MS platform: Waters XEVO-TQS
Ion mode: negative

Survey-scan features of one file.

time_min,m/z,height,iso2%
1.01,203.454,2.4e7,-
1.01,204.159,2.1e7,-
1.01,205.439,1.9e7,-
1.01,203.326,1.4e7,-
1.05,203.838,3.3e7,-
1.05,203.710,3.2e7,-
1.05,203.582,3.0e7,-
1.05,205.567,2.5e7,-
1.05,205.503,2.3e7,-
1.05,206.207,1.4e7,-
1.19,482.884,1.3e8,-
1.19,483.012,1.3e8,-
1.19,483.076,1.3e8,-
1.19,483.140,1.3e8,-
1.19,483.204,1.3e8,-
1.19,482.820,1.3e8,-
1.19,508.937,3.7e7,-
1.19,508.808,2.9e7,-
1.19,508.616,1.7e7,-
1.19,508.552,1.5e7,-
1.19,509.641,1.2e7,-
1.23,483.460,1.3e8,-
1.23,483.396,1.3e8,-
1.23,482.628,1.3e8,-
1.23,482.692,1.3e8,-
1.23,482.756,1.3e8,-
1.23,483.268,1.3e8,-
1.23,483.332,1.3e8,-
1.23,509.193,4.0e7,-
1.23,509.449,2.7e7,-
1.23,509.385,2.6e7,-
1.23,509.513,2.5e7,-
1.23,508.680,2.2e7,-
1.23,509.577,2.0e7,-
1.23,510.153,1.4e7,-
1.23,509.769,1.4e7,-
1.23,509.961,1.3e7,-
1.23,509.833,1.3e7,-
1.27,483.524,1.3e8,-
1.27,483.588,1.3e8,-
1.27,482.564,1.3e8,-
1.27,483.652,1.0e8,-
1.27,484.164,9.9e7,-
1.27,484.100,9.4e7,-
1.27,483.716,9.3e7,-
1.27,483.780,9.2e7,-
1.27,484.036,8.9e7,-
1.27,484.228,8.9e7,-
1.27,483.908,8.7e7,-
1.27,483.844,8.6e7,-
1.27,483.972,8.4e7,-
1.27,484.292,8.3e7,-
1.27,482.500,7.5e7,-
1.27,484.356,7.1e7,-
1.27,484.484,5.3e7,-
1.27,484.548,4.3e7,-
1.27,480.899,2.7e7,-
1.27,481.283,2.6e7,-
1.27,480.835,2.2e7,-
1.27,481.027,2.1e7,-
1.27,482.436,2.0e7,-
1.27,481.412,1.8e7,-
1.27,480.707,1.7e7,-
1.27,565.202,1.7e7,-
1.27,480.579,1.5e7,-
1.27,125.988,1.4e7,-
1.27,481.604,1.1e7,-
1.32,241.930,5.0e7,-
1.32,242.058,5.0e7,-
1.32,242.122,4.9e7,-
1.32,242.250,4.8e7,-
1.32,241.994,4.8e7,-
1.32,242.186,4.5e7,-
1.32,241.802,4.4e7,-
1.32,242.314,4.2e7,-
1.32,241.866,4.1e7,-
1.32,242.378,4.1e7,-
1.32,241.738,3.9e7,-
1.32,242.442,3.1e7,-
1.32,241.674,2.7e7,-
1.32,241.610,2.1e7,-
1.32,242.506,2.0e7,-
1.32,242.570,1.4e7,-
1.45,140.905,1.4e7,-
1.45,140.777,1.3e7,-
1.49,141.161,1.7e7,-
1.49,140.713,1.5e7,-
1.49,140.649,1.2e7,-
1.63,480.003,3.8e7,-
1.63,480.195,3.8e7,-
1.63,480.067,3.5e7,-
1.63,480.131,3.3e7,-
1.63,479.939,3.2e7,-
1.63,480.323,3.2e7,-
1.63,480.451,3.0e7,-
1.63,479.811,3.0e7,-
1.63,480.259,3.0e7,-
1.63,479.747,2.8e7,-
1.63,479.875,2.7e7,-
1.63,480.387,2.6e7,-
1.63,479.683,2.4e7,-
1.63,479.619,2.1e7,-
1.63,480.515,1.9e7,-
1.67,452.222,1.3e8,-
1.67,451.774,1.3e8,-
1.67,451.838,1.3e8,-
1.67,452.158,1.3e8,-
1.67,451.902,1.3e8,-
1.67,452.094,1.3e8,-
1.67,451.966,1.3e8,-
1.67,452.030,1.3e8,-
1.67,451.646,1.3e8,-
1.67,452.350,1.3e8,-
1.67,452.286,1.3e8,-
1.67,452.414,1.3e8,-
1.67,451.710,1.3e8,-
1.67,478.083,8.6e7,-
1.67,478.147,8.2e7,-
1.67,478.275,8.2e7,-
1.67,478.211,8.0e7,-
1.67,477.891,8.0e7,-
1.67,478.019,7.8e7,-
1.67,477.955,7.7e7,-
1.67,478.339,7.5e7,-
1.67,478.403,7.4e7,-
1.67,477.827,7.3e7,-
1.67,477.763,6.2e7,-
1.67,478.467,6.1e7,-
1.67,477.699,6.1e7,-
1.67,477.635,5.2e7,-
1.67,478.531,5.0e7,-
1.67,478.595,3.7e7,-
1.67,478.723,2.8e7,-
1.67,478.979,2.2e7,-
1.67,223.941,1.1e7,-
1.71,452.670,1.3e8,-
1.71,451.582,1.3e8,-
1.71,452.478,1.3e8,-
1.71,452.542,1.3e8,-
1.71,452.606,1.3e8,-
1.71,452.734,1.3e8,-
1.71,452.798,1.3e8,-
1.71,451.518,1.3e8,-
1.71,453.118,1.2e8,-
1.71,452.926,1.2e8,-
1.71,453.054,1.2e8,-
1.71,452.862,1.2e8,-
1.71,453.182,1.2e8,-
1.71,452.990,1.1e8,-
1.71,453.246,1.1e8,-
1.71,453.310,1.1e8,-
1.71,453.374,9.9e7,-
1.71,453.438,8.8e7,-
1.71,453.502,7.7e7,-
1.71,453.566,5.5e7,-
1.71,451.454,4.7e7,-
1.71,453.630,4.6e7,-
1.71,449.533,4.2e7,-
1.71,453.886,2.4e7,-
1.71,451.390,2.4e7,-
1.71,454.270,2.3e7,-
1.71,454.014,2.3e7,-
1.71,453.822,2.1e7,-
1.71,454.398,2.1e7,-
1.71,510.025,2.0e7,-
1.71,510.217,1.9e7,-
1.76,450.237,1.3e8,-
1.76,450.173,1.3e8,-
1.76,449.981,1.3e8,-
1.76,450.109,1.3e8,-
1.76,449.917,1.3e8,-
1.76,450.045,1.3e8,-
1.76,449.853,1.2e8,-
1.76,450.302,1.2e8,-
1.76,449.789,1.2e8,-
1.76,449.725,1.1e8,-
1.76,450.366,1.0e8,-
1.76,450.430,9.9e7,-
1.76,449.661,9.6e7,-
1.76,450.494,8.6e7,-
1.76,449.597,8.3e7,-
1.76,450.558,7.0e7,-
1.76,450.622,4.8e7,-
1.76,450.686,3.9e7,-
1.76,450.814,3.4e7,-
1.76,450.750,3.4e7,-
1.76,451.198,3.3e7,-
1.76,197.628,3.2e7,-
1.76,451.326,3.1e7,-
1.76,451.006,3.1e7,-
1.76,197.756,3.1e7,-
1.76,451.070,3.0e7,-
1.76,197.692,3.0e7,-
1.76,197.436,2.9e7,-
1.76,451.134,2.9e7,-
1.76,451.262,2.7e7,-
1.76,197.949,2.7e7,-
1.76,438.075,2.7e7,-
1.76,450.942,2.6e7,-
1.76,197.564,2.5e7,-
